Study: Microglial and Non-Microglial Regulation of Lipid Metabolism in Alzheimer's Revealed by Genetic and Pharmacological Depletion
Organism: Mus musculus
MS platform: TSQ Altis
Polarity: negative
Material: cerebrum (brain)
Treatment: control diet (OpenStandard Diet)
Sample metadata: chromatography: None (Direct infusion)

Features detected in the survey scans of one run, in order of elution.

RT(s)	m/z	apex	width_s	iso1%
14	665.6	3.1e4	11	-
14	566.7	2.8e4	10	-
14	585.7	2.6e4	5	-
14	835.6	7.1e5	14	33
14	764.6	2.1e5	7	-
14	817.7	7.9e4	8	-
14	784.2	7.5e4	6	-
14	811.6	6.6e4	14	-
14	627.0	6.4e4	3	-
14	803.7	6.3e4	4	-
14	680.5	6.2e4	10	-
14	570.9	5.2e4	6	-
14	567.9	5.1e4	4	-
14	657.0	5.0e4	7	-
14	655.6	4.7e4	3	-
14	625.0	4.6e4	8	-
14	657.9	4.6e4	6	-
14	942.4	4.6e4	2	-
14	677.4	4.6e4	9	-
14	899.1	4.2e4	4	-
14	941.5	4.1e4	5	-
14	995.1	4.1e4	3	50
14	915.3	4.0e4	2	-
14	856.4	4.0e4	3	-
14	901.3	3.8e4	7	-
14	987.7	3.1e4	9	-
14	638.4	2.6e4	4	-
15	778.6	2.3e5	5	-
15	716.6	7.5e4	4	-
15	654.9	7.4e4	7	-
15	798.5	7.4e4	13	-
15	631.9	6.5e4	4	-
15	656.5	6.4e4	3	-
15	508.1	6.4e4	3	-
15	661.1	5.7e4	4	-
15	650.9	5.6e4	4	-
15	719.1	5.6e4	10	-
15	660.3	5.4e4	8	-
15	697.2	5.3e4	8	-
15	703.2	5.1e4	6	-
15	690.7	5.0e4	12	-
15	504.7	5.0e4	7	-
15	533.9	5.0e4	2	-
15	512.9	4.9e4	4	-
15	851.5	4.6e4	8	-
15	870.6	4.4e4	7	56
15	855.8	4.3e4	3	-
15	874.6	3.7e4	9	-
15	872.9	3.6e4	4	84
15	938.4	3.2e4	7	-
15	963.4	1.9e4	10	-
15	770.5	8.2e4	6	-
15	720.6	7.6e4	7	-
15	879.1	7.1e4	5	-
15	785.6	7.0e4	14	-
15	799.1	6.7e4	4	-
15	526.8	6.7e4	2	-
15	738.1	6.0e4	5	-
15	861.7	5.8e4	4	-
15	664.1	5.7e4	6	-
15	521.0	5.5e4	4	-
15	734.1	5.4e4	5	-
15	635.8	5.3e4	8	-
15	561.6	5.1e4	9	-
15	981.5	5.1e4	4	-
15	507.0	4.9e4	4	-
15	668.1	4.9e4	7	-
15	530.3	4.8e4	9	-
15	643.6	4.3e4	6	-
15	523.3	4.3e4	3	-
15	502.4	4.0e4	6	-
15	979.2	3.4e4	4	-
15	852.2	3.3e4	2	-
15	934.2	3.1e4	2	63
15	565.7	2.9e4	5	-
15	671.9	2.7e4	4	-
15	996.9	2.6e4	5	-
15	988.2	2.3e4	3	-
15	922.4	2.0e4	2	-
16	678.5	3.8e5	11	-
16	845.6	9.9e4	14	-
16	777.6	9.5e4	13	-
16	675.0	6.4e4	5	-
16	616.9	6.0e4	3	-
16	527.2	5.8e4	7	-
16	630.5	5.6e4	6	-
16	703.5	5.4e4	7	-
16	615.1	4.4e4	2	-
16	814.1	4.2e4	8	-
16	648.8	4.2e4	5	-
16	505.9	4.1e4	12	-
16	976.1	3.3e4	4	-
16	918.2	3.3e4	4	-
16	916.8	3.2e4	8	-
16	985.7	3.1e4	4	-
16	954.6	3.0e4	9	-
16	948.8	2.9e4	5	-
16	773.5	1.2e5	7	-
16	820.6	9.4e4	10	-
16	723.5	9.0e4	8	-
16	827.1	6.5e4	10	44
16	830.6	6.4e4	10	-
16	643.2	6.4e4	9	-
16	543.3	6.1e4	3	-
16	636.8	6.1e4	5	-
16	669.2	5.8e4	8	-
16	782.7	5.7e4	8	-
16	696.3	5.4e4	2	-
16	606.7	5.3e4	2	-
16	801.7	4.5e4	10	-
16	634.4	4.4e4	9	-
16	515.4	4.4e4	7	-
16	914.3	4.3e4	11	-
16	902.2	4.2e4	4	77
16	936.7	3.9e4	5	-
16	983.8	3.8e4	8	-
16	614.2	3.8e4	4	-
16	926.7	3.7e4	4	74
16	964.7	3.5e4	4	96
16	971.4	3.5e4	4	-
16	913.1	3.4e4	8	-
16	974.6	3.3e4	2	-
16	952.9	3.3e4	5	95
16	945.7	2.7e4	5	-
16	625.8	2.6e4	5	-
16	998.4	2.3e4	5	-
17	834.6	1.4e6	14	-
17	686.5	9.5e5	5	37
17	848.6	2.3e5	13	-
17	684.5	1.4e5	3	-
17	600.2	7.3e4	3	-
17	865.6	7.1e4	13	-
17	812.7	6.8e4	8	-
17	506.4	6.4e4	6	-
17	706.7	5.9e4	3	-
17	615.9	5.6e4	4	-
17	639.6	5.3e4	11	-
17	582.9	5.1e4	6	-
17	590.0	4.8e4	3	-
17	667.8	4.7e4	3	-
17	580.9	4.7e4	7	-
17	677.7	4.6e4	4	-
17	815.2	4.6e4	4	-
17	652.0	4.2e4	8	-
17	566.3	3.7e4	5	-
17	934.7	3.4e4	5	-
17	923.8	2.9e4	3	-
17	886.6	2.5e5	14	-
17	857.6	1.1e5	13	-
17	700.5	1.1e5	5	-
17	889.7	9.8e4	7	-
17	787.6	8.8e4	9	-
17	825.6	8.6e4	13	-
17	863.3	8.5e4	5	-
17	807.7	8.0e4	9	-
17	514.6	7.4e4	4	-
17	737.1	6.2e4	3	-
17	876.7	6.1e4	11	-
17	603.5	5.9e4	5	-
17	859.6	5.8e4	13	-
17	612.7	5.8e4	4	-
17	593.4	5.7e4	4	-
17	815.6	5.6e4	11	-
17	757.6	5.4e4	6	-
17	662.8	4.9e4	5	-
17	621.2	4.6e4	6	-
17	584.2	4.6e4	4	-
17	853.6	4.1e4	13	-
17	931.4	3.9e4	8	-
17	898.5	3.8e4	9	-
17	620.4	3.8e4	5	-
17	666.2	3.5e4	10	-
17	572.0	3.4e4	5	-
17	937.3	2.9e4	6	-
17	951.6	2.0e4	5	-
18	890.7	1.2e5	10	-
18	860.7	8.1e4	13	-
18	804.6	7.5e4	8	-
18	862.1	6.2e4	4	-
18	631.3	6.1e4	4	-
18	812.0	6.0e4	4	-
18	895.6	5.2e4	7	-
18	532.6	5.1e4	5	-
18	880.9	5.1e4	5	-
18	981.1	4.8e4	3	-
18	672.2	4.4e4	6	-
18	869.3	4.3e4	9	-
18	921.0	4.0e4	3	62
18	924.8	3.9e4	3	-
18	920.1	3.8e4	7	-
18	918.7	3.7e4	4	-
18	548.2	3.5e4	5	-
18	854.0	3.2e4	7	-
18	984.9	2.8e4	5	-
18	949.3	2.7e4	6	-
18	644.1	2.1e4	5	-
18	866.6	9.4e4	5	-
18	819.7	8.7e4	7	-
18	740.6	8.0e4	9	-
18	699.0	7.2e4	15	-
